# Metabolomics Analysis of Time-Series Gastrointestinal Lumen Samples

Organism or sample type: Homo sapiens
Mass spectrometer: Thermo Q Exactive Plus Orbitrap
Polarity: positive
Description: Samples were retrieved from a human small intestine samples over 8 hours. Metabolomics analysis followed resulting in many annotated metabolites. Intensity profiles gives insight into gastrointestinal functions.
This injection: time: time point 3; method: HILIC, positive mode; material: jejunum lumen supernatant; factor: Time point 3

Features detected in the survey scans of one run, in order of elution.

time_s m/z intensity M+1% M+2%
603 95.049 6.0e5 - -
603 214.148 6.7e5 - -
604 323.146 2.7e5 - -
604 214.030 4.8e5 - -
604 271.159 5.4e5 31 -
605 88.112 5.8e5 - -
605 384.164 3.9e5 18 -
605 541.311 2.5e5 28 -
606 60.045 6.8e5 - -
606 95.049 5.8e5 - -
607 128.020 1.1e6 11 14
607 88.076 2.4e6 - -
607 110.009 1.2e6 14 16
607 118.065 2.4e6 - -
607 151.036 1.9e6 12 15
608 298.053 3.4e5 - -
609 102.128 1.4e6 - -
609 88.112 6.6e5 - -
610 90.092 2.6e6 - -
610 214.033 7.0e5 11 -
610 88.076 2.5e6 - -
610 111.092 1.8e6 - -
610 134.118 2.9e5 - -
610 122.097 7.3e5 - -
611 102.128 1.4e6 - -
611 214.150 5.3e5 - -
612 214.145 5.3e5 - -
612 95.049 6.2e5 - -
613 88.112 6.1e5 - -
613 102.128 1.5e6 - -
613 135.102 4.9e5 - -
615 83.061 5.4e5 - -
615 88.076 2.6e6 - -
615 84.960 5.4e5 - -
616 118.065 2.1e6 - -
616 139.123 1.3e6 - -
618 77.039 1.9e6 - -
618 75.100 9.1e5 - -
618 60.045 7.6e5 - -
619 88.112 6.7e5 - -
619 61.040 3.2e5 - -
620 102.128 1.5e6 - -
620 95.049 7.1e5 6 -
620 214.102 1.2e6 10 -
620 84.960 7.8e5 - -
620 122.097 7.2e5 - -
620 114.092 5.3e5 - -
620 214.109 2.9e5 - -
621 115.123 6.5e5 6 -
621 134.118 2.4e5 - -
622 118.065 2.2e6 - -
622 60.045 7.3e5 - -
622 139.123 1.1e6 - -
623 102.128 1.5e6 - -
624 77.039 1.8e6 - -
624 114.111 2.7e5 - -
625 111.092 1.4e6 - -
626 214.030 4.7e5 - -
627 214.032 6.9e5 - -
627 134.118 2.5e5 - -
627 143.997 1.0e6 - -
628 95.049 7.2e5 - -
628 255.945 4.1e5 - -
628 185.024 2.5e5 - -
628 214.918 5.1e5 - -
628 214.071 3.3e5 - -
629 167.013 1.8e6 - -
629 88.076 2.6e6 - -
630 273.955 2.4e5 - -
630 232.929 3.5e5 - -
630 282.906 3.0e5 - -
631 77.039 2.0e6 - -
631 214.035 5.2e5 - -
631 88.076 2.3e6 - -
633 111.092 1.3e6 - -
635 95.049 6.6e5 - -
635 83.061 4.2e5 - -
635 118.065 1.9e6 - -
635 102.128 1.4e6 - -
635 214.145 5.3e5 14 -
637 214.036 5.0e5 - -
638 142.004 2.3e5 - -
639 141.959 1.3e6 3 -
639 60.045 6.9e5 - -
639 163.133 9.7e5 - -
639 116.107 6.0e5 - -
639 97.969 2.6e5 - -
640 214.081 1.4e6 - -
640 139.123 1.0e6 - -
640 83.061 4.1e5 - -
640 118.066 1.6e6 - -
640 111.092 1.3e6 - -
640 95.049 7.1e5 - -
642 135.102 5.0e5 - -
643 60.045 7.7e5 - -
643 88.076 2.5e6 - -
643 102.128 1.5e6 - -
644 102.128 1.5e6 - -
644 118.065 2.2e6 - -
644 60.045 9.3e5 - -
644 88.112 6.6e5 - -
645 97.969 2.3e5 - -
646 83.061 4.0e5 - -
646 88.112 5.9e5 - -
646 79.021 4.6e5 - -
647 139.123 1.1e6 - -
647 122.097 6.9e5 - -
647 116.107 6.5e5 - -
647 115.123 5.8e5 - -
647 114.092 5.3e5 - -
648 88.112 7.4e5 - -
648 95.049 7.3e5 - -
648 214.150 6.0e5 - -
649 214.030 6.0e5 - -
650 60.045 7.0e5 - -
651 102.128 1.5e6 - -
651 134.118 2.3e5 - -
652 102.128 1.5e6 - -
652 214.075 5.8e5 - -
653 114.092 5.0e5 - -
654 60.045 8.3e5 - -
654 88.076 2.6e6 - -
655 214.150 6.5e5 10 -
655 73.084 3.2e5 - -
656 214.068 2.4e5 - -
657 75.100 9.4e5 - -
657 214.036 6.8e5 - -
657 60.045 9.1e5 - -
657 95.049 7.7e5 - -
659 88.076 2.5e6 - -
660 77.039 2.2e6 7 -
660 214.147 7.6e5 - -
660 214.030 5.5e5 - -
660 214.033 7.6e5 - -
660 214.144 4.9e5 - -
661 84.960 2.5e6 - -
661 88.112 7.1e5 - -
661 115.123 5.4e5 6 -
662 84.960 2.1e6 - -
662 61.040 4.3e5 - -
662 102.128 1.6e6 - -
662 118.066 1.3e6 - -
663 102.128 1.3e6 - -
664 95.049 7.0e5 - -
664 111.092 1.2e6 - -
666 95.049 8.1e5 - -
668 84.960 2.1e6 - -
668 125.987 1.6e6 - -
668 115.123 5.7e5 - -
669 111.092 1.1e6 - -
669 95.049 7.8e5 - -
670 84.960 1.8e6 - -
670 60.045 8.5e5 - -
670 214.071 3.9e5 - -
670 214.113 2.3e5 - -
671 88.112 6.7e5 - -
671 214.144 3.4e5 - -
671 84.960 2.1e6 - -
671 77.039 2.0e6 - -
673 79.021 5.4e5 - -
673 114.092 5.2e5 - -
673 134.118 2.3e5 - -
673 84.960 1.9e6 - -
673 102.128 1.6e6 - -
674 77.039 2.0e6 - -
674 118.066 1.2e6 - -
675 111.092 1.2e6 - -
675 115.123 5.5e5 - -
675 142.004 2.6e5 - -
676 88.076 2.4e6 - -
678 61.040 4.6e5 - -
678 105.045 3.1e5 - -
678 88.076 2.7e6 - -
678 102.128 1.6e6 - -
678 118.065 2.2e6 8 -
678 125.987 1.5e6 - -
678 60.045 1.0e6 - -
678 214.145 5.5e5 - -
680 84.960 1.9e6 - -
680 118.066 1.6e6 - -
681 102.128 1.6e6 - -
681 95.049 8.3e5 - -
682 61.040 5.0e5 - -
683 214.035 5.8e5 - -
683 118.065 1.7e6 - -
683 111.092 1.1e6 - -
683 88.112 7.4e5 - -
683 91.095 2.6e5 - -
685 259.148 1.8e6 - -
686 77.039 2.0e6 - -
686 214.148 7.7e5 - -
687 88.076 2.6e6 - -
687 79.021 5.3e5 - -
688 102.128 1.5e6 - -
688 84.960 1.6e6 - -
688 158.962 5.0e5 - -
690 135.102 5.7e5 - -
690 114.092 5.4e5 - -
690 118.065 1.9e6 - -
690 60.045 9.7e5 - -
691 141.959 1.9e6 - -
692 102.128 1.3e6 - -
693 142.004 2.5e5 - -
693 77.039 2.0e6 8 -
693 114.092 5.2e5 - -
694 111.092 1.0e6 - -
694 95.049 9.0e5 - -
696 79.021 4.7e5 - -
697 102.128 1.5e6 - -
698 125.987 1.0e6 - -
698 84.960 1.4e6 - -
699 102.128 1.5e6 - -
699 95.049 8.8e5 9 -
700 159.970 6.2e5 - -
700 182.986 1.5e6 - -
700 214.036 5.3e5 8 -
701 111.092 1.0e6 - -
701 141.959 2.0e6 - -
701 214.149 7.6e5 - -
701 61.040 5.4e5 - -
703 111.092 1.2e6 - -
703 118.066 1.4e6 - -
703 113.964 4.3e5 - -
704 214.109 4.2e5 - -
704 88.076 2.6e6 - -
704 97.969 3.1e5 - -
706 84.960 1.2e6 - -
707 214.146 7.1e5 - -
707 60.045 8.7e5 4 -
708 260.152 2.7e5 - -
709 75.100 1.1e6 - -
709 111.092 1.1e6 - -
709 144.983 8.2e5 5 -
709 194.118 7.1e5 - -
709 122.097 6.5e5 - -
709 102.128 1.6e6 - -
709 88.112 7.4e5 - -
710 95.049 7.7e5 - -
710 118.065 1.9e6 - -
712 60.045 9.4e5 - -
714 77.039 2.1e6 - -
715 95.049 7.5e5 - -
715 105.045 2.7e5 - -
715 118.087 2.1e6 - -
715 102.128 1.7e6 - -
715 214.145 5.3e5 - -
716 111.092 1.2e6 - -
716 214.147 7.5e5 - -
716 118.087 2.2e6 - -
717 115.123 5.8e5 - -
718 118.087 1.9e6 - -
720 118.066 1.6e6 - -
720 111.092 1.1e6 - -
720 88.076 2.6e6 - -
720 60.045 8.3e5 - -
721 102.128 1.7e6 - -
721 122.097 7.0e5 - -
722 79.021 4.0e5 - -
722 214.106 5.1e5 - -
724 111.092 1.1e6 - -
724 88.112 6.8e5 - -
725 214.102 1.3e6 - -
725 142.004 2.5e5 - -
727 122.097 8.0e5 - -
727 95.049 7.7e5 - -
727 125.987 6.3e5 - -
727 115.123 5.1e5 - -
727 88.076 2.7e6 - -
727 84.960 6.9e5 - -
727 97.969 2.6e5 - -
728 75.100 9.9e5 - -
728 83.061 3.8e5 - -
728 60.045 8.8e5 - -
728 84.960 6.7e5 - -
729 102.128 1.7e6 - -
729 111.092 1.2e6 - -
730 114.111 2.3e5 - -
730 118.065 2.2e6 - -
730 114.092 6.3e5 - -
731 102.128 1.6e6 - -
731 122.097 8.1e5 - -
731 84.960 6.4e5 - -
731 134.118 2.8e5 - -
733 139.123 1.0e6 - -
734 214.152 2.6e5 - -
734 111.092 1.3e6 - -
734 116.107 6.8e5 12 -
734 214.145 6.2e5 - -
734 61.040 4.7e5 - -
734 102.128 1.7e6 8 -
734 338.343 7.5e5 22 -
734 383.401 6.5e5 29 -
734 84.960 6.4e5 - -
734 115.123 6.3e5 - -
735 157.134 2.6e5 - -
736 79.021 3.1e5 - -
737 77.039 1.9e6 - -
737 214.148 7.7e5 - -
737 111.092 1.3e6 - -
737 214.031 7.3e5 - -
738 139.123 1.1e6 - -
738 122.097 9.2e5 - -
738 83.061 3.9e5 - -
738 102.128 1.7e6 - -
738 96.081 3.1e5 - -
738 214.151 3.2e5 - -
739 118.066 2.0e6 - -
742 84.960 5.6e5 - -
742 214.113 2.5e5 - -
744 102.128 1.6e6 - -
744 122.097 9.0e5 - -
744 84.960 6.1e5 - -
745 88.112 7.2e5 - -
745 111.092 1.3e6 9 -
746 141.139 5.5e5 8 -
746 116.107 6.5e5 - -
748 95.049 6.6e5 - -
748 116.107 6.4e5 - -
748 214.031 6.1e5 10 -
749 88.076 2.6e6 - -
749 122.097 8.9e5 - -
749 83.061 4.7e5 - -
750 102.128 1.6e6 - -
750 61.040 3.9e5 - -
751 118.065 2.3e6 - -
751 61.040 3.6e5 - -
751 214.144 3.3e5 - -
752 214.150 5.5e5 - -
753 114.092 5.6e5 - -
754 118.065 2.4e6 - -
755 95.049 6.6e5 - -
755 102.128 1.5e6 - -
756 139.123 1.2e6 - -
756 114.092 6.2e5 - -
756 111.092 1.4e6 - -
756 122.097 9.6e5 - -
756 83.061 4.2e5 - -
756 61.040 3.7e5 - -
759 214.036 4.4e5 - -
759 134.118 3.3e5 - -
759 77.039 1.9e6 - -
759 79.021 2.8e5 - -
759 90.092 2.5e6 - -
759 118.065 2.4e6 - -
759 83.061 4.5e5 5 -
760 95.049 5.4e5 - -
761 75.100 9.1e5 - -
762 111.092 1.2e6 - -
762 88.112 6.2e5 - -
762 139.123 1.1e6 - -
763 102.128 1.4e6 - -
763 111.092 1.3e6 - -
763 77.039 1.9e6 - -
764 90.092 2.2e6 - -
764 214.036 4.4e5 - -
764 118.065 2.4e6 - -
764 122.097 9.8e5 - -
765 111.092 1.3e6 - -
766 60.045 8.3e5 4 -
766 118.065 2.4e6 - -
767 102.128 1.3e6 - -
767 122.097 1.1e6 - -
768 88.112 6.8e5 - -
768 114.092 6.1e5 5 -
768 115.123 6.1e5 - -
768 118.065 2.3e6 - -
768 111.092 1.4e6 - -
768 75.100 1.0e6 - -
769 102.128 1.2e6 - -
769 83.061 5.4e5 - -
769 139.123 1.0e6 - -
769 90.092 1.9e6 - -
770 118.065 2.5e6 - -
770 60.045 9.2e5 - -
772 77.039 1.7e6 - -
773 83.061 5.3e5 - -
774 102.128 1.4e6 - -
774 88.112 6.7e5 - -
774 118.066 2.4e6 - -
774 75.100 1.1e6 - -
774 144.983 6.1e5 - -
775 95.049 5.8e5 - -
776 111.092 1.3e6 9 -
776 139.123 1.1e6 - -
776 114.092 5.6e5 - -
776 118.087 1.7e6 - -
777 83.061 5.2e5 - -
777 60.045 7.9e5 - -
779 77.039 1.7e6 - -
779 102.128 1.3e6 - -
779 116.107 6.0e5 - -
779 122.097 1.2e6 - -
779 214.148 6.9e5 - -
779 83.061 5.8e5 - -
779 95.049 5.2e5 - -
780 60.045 9.4e5 - -
781 214.030 6.0e5 - -
781 111.092 1.2e6 - -
782 88.112 5.9e5 - -
782 134.118 2.8e5 - -
